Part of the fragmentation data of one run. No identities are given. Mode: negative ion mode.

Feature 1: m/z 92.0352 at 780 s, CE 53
92.035 100
52.881 6
67.139 6
69.325 6

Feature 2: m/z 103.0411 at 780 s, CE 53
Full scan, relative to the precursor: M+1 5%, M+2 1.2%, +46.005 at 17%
59.014 100
73.030 49
57.034 35
103.042 28

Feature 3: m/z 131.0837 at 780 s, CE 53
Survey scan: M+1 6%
131.084 100
117.400 22
116.003 21
57.290 18
85.377 17
52.678 16

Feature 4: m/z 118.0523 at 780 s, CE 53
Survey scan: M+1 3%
74.025 100
72.009 61
118.052 29
51.470 19
90.718 19
63.098 17

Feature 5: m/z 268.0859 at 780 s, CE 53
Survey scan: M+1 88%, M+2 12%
268.086 100
91.973 64
89.007 51
163.913 46
257.916 45
64.901 37

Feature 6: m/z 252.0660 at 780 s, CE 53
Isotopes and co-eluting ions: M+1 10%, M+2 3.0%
79.958 100
252.067 60
80.966 25
106.982 17
99.874 14
218.052 12
248.858 11
74.958 9

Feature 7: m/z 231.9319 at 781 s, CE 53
91.974 100
133.082 96
146.922 94
92.082 93

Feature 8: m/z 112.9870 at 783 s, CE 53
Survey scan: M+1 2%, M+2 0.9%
68.996 100
85.030 17
91.977 13
68.187 11

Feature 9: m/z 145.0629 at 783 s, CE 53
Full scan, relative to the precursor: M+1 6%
127.053 100
145.062 72
91.975 69
124.793 46
92.178 46
102.149 44
74.844 43
54.725 42
53.537 35

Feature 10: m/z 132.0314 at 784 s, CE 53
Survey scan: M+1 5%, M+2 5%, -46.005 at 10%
88.041 100
91.973 92
121.390 68
96.780 63
85.455 63
99.142 58
60.354 58
56.272 57
50.266 55

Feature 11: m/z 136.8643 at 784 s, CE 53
136.864 100
93.036 86
116.569 27
57.818 24
51.904 21
57.160 21

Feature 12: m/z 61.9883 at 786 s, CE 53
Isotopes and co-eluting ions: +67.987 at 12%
61.988 100

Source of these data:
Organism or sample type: Rattus norvegicus
Mass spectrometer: Thermo Q Exactive Orbitrap
Treatment: vehicle (saline)
Time: 3 weeks treatment
Health: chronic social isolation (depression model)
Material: serum
Sample: group: Chronic social isolation; chromatography: HILIC; SeQuant ZIC-HILIC (150 x 2.1mm,5um)
Dataset: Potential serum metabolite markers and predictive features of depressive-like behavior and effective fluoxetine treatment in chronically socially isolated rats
